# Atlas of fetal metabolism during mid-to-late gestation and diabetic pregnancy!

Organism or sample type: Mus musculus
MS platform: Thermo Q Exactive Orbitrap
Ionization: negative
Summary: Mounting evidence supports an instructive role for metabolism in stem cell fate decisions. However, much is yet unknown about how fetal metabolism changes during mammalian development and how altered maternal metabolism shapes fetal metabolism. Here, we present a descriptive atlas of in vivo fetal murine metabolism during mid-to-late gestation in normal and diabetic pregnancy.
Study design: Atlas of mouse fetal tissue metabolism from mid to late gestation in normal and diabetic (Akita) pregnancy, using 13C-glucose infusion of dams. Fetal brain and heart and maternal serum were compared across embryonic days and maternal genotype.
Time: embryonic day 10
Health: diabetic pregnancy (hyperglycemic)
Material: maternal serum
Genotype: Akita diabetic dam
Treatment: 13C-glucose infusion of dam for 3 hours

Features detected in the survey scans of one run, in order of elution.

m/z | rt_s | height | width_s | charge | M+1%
124.0248 | 454 | 2.3e5 | 18 | - | -
299.0967 | 454 | 1.9e5 | 30 | - | -
178.0333 | 454 | 1.8e5 | 15 | - | -
181.0433 | 454 | 1.7e5 | 12 | - | -
173.0438 | 454 | 1.5e5 | 21 | - | -
498.1371 | 454 | 1.1e5 | 27 | - | -
180.0355 | 454 | 1.0e5 | 12 | - | -
125.0339 | 454 | 1.0e5 | 15 | - | -
494.1238 | 454 | 8.5e4 | 24 | - | -
495.1276 | 454 | 7.6e4 | 18 | - | -
371.1159 | 457 | 4.7e5 | 42 | - | -
553.1861 | 457 | 4.5e5 | 21 | 1 | 55
547.1658 | 457 | 4.2e5 | 21 | - | -
188.1023 | 457 | 4.1e5 | 15 | - | -
317.1280 | 457 | 4.0e5 | 15 | - | -
145.0542 | 457 | 3.9e5 | 15 | - | -
145.0803 | 457 | 3.5e5 | 18 | - | -
548.1694 | 457 | 3.3e5 | 21 | - | -
113.0339 | 457 | 3.3e5 | 15 | - | -
379.1436 | 457 | 3.2e5 | 42 | - | -
145.0424 | 457 | 3.0e5 | 15 | - | -
549.1726 | 457 | 2.9e5 | 21 | - | -
550.1759 | 457 | 2.8e5 | 21 | - | -
314.1163 | 457 | 2.6e5 | 12 | - | -
365.1189 | 457 | 2.5e5 | 18 | - | -
167.0420 | 457 | 2.3e5 | 15 | - | -
115.0019 | 457 | 2.1e5 | 27 | - | -
114.0180 | 457 | 2.0e5 | 21 | - | -
555.1923 | 457 | 1.8e5 | 18 | - | -
552.1839 | 457 | 1.7e5 | 15 | - | -
356.1480 | 457 | 1.6e5 | 12 | - | -
382.0464 | 457 | 1.5e5 | 30 | - | -
327.0666 | 457 | 1.4e5 | 12 | - | -
559.2057 | 457 | 1.3e5 | 21 | - | -
363.0722 | 457 | 1.2e5 | 18 | - | -
191.0546 | 457 | 1.2e5 | 30 | - | -
253.0552 | 457 | 1.0e5 | 21 | - | -
239.1388 | 457 | 8.8e4 | 18 | - | -
111.0071 | 457 | 6.6e4 | 69 | - | -
147.0281 | 460 | 4.8e5 | 41 | - | -
293.0978 | 460 | 4.0e5 | 12 | - | -
217.0814 | 460 | 3.9e5 | 12 | - | -
389.1183 | 460 | 3.9e5 | 15 | - | -
272.1071 | 460 | 3.8e5 | 15 | - | -
209.0286 | 460 | 3.2e5 | 24 | - | -
312.0924 | 460 | 2.7e5 | 12 | - | -
249.0537 | 460 | 2.4e5 | 15 | - | -
386.1079 | 460 | 2.2e5 | 15 | - | -
269.0969 | 460 | 2.1e5 | 12 | - | -
371.0813 | 460 | 1.8e5 | 12 | - | -
103.9972 | 460 | 1.8e5 | 139 | - | -
275.0452 | 460 | 1.8e5 | 58 | - | -
145.0490 | 460 | 1.7e5 | 30 | - | -
236.0762 | 460 | 1.4e5 | 12 | - | -
343.0438 | 460 | 1.4e5 | 15 | - | -
171.0177 | 460 | 1.1e5 | 24 | - | -
388.1234 | 460 | 1.0e5 | 18 | - | -
417.1859 | 460 | 9.5e4 | 27 | - | -
283.0517 | 460 | 8.5e4 | 18 | - | -
168.0229 | 463 | 3.7e5 | 12 | - | -
273.0062 | 463 | 3.0e5 | 18 | - | -
324.0918 | 463 | 2.6e5 | 12 | - | -
294.0745 | 463 | 2.5e5 | 12 | - | -
170.9953 | 463 | 2.5e5 | 66 | - | -
444.1700 | 463 | 1.9e5 | 12 | - | -
225.0979 | 463 | 1.6e5 | 18 | - | -
199.0361 | 463 | 1.6e5 | 9 | - | -
144.0047 | 463 | 1.3e5 | 54 | - | -
182.9896 | 463 | 1.1e5 | 92 | - | -
264.1078 | 463 | 9.9e4 | 15 | - | -
341.1075 | 463 | 9.0e4 | 24 | - | -
578.1480 | 466 | 4.5e5 | 18 | 1 | 40
155.0445 | 466 | 1.1e5 | 18 | - | -
291.0235 | 468 | 5.2e5 | 12 | - | -
130.9992 | 468 | 5.1e5 | 15 | - | -
584.0775 | 468 | 4.3e5 | 15 | 2 | 56
454.0427 | 468 | 4.1e5 | 18 | - | -
545.1020 | 468 | 3.7e5 | 12 | - | -
163.9893 | 468 | 3.2e5 | 25 | - | -
273.0710 | 468 | 2.6e5 | 24 | - | -
73.2299 | 468 | 2.5e5 | 12 | - | -
540.1154 | 468 | 1.0e5 | 18 | - | -
616.0946 | 472 | 5.7e5 | 15 | 1 | 38
163.9800 | 472 | 5.5e5 | 15 | - | -
462.0656 | 472 | 5.4e5 | 15 | - | -
329.1104 | 472 | 4.8e5 | 15 | - | -
329.0685 | 472 | 4.5e5 | 21 | - | -
291.1040 | 472 | 4.2e5 | 27 | - | -
164.0374 | 472 | 3.8e5 | 12 | - | -
164.0240 | 472 | 3.5e5 | 15 | - | -
583.1710 | 472 | 3.1e5 | 21 | 1 | 54
291.1498 | 472 | 2.8e5 | 21 | - | -
163.9984 | 472 | 2.7e5 | 15 | - | -
291.1163 | 472 | 2.5e5 | 21 | - | -
344.0036 | 472 | 2.1e5 | 21 | - | -
90.9697 | 472 | 2.0e5 | 18 | - | -
80.1188 | 472 | 2.0e5 | 12 | - | -
839.1274 | 472 | 1.9e5 | 12 | - | -
140.0004 | 472 | 8.6e4 | 18 | - | -
244.9632 | 472 | 5.6e4 | 117 | - | -
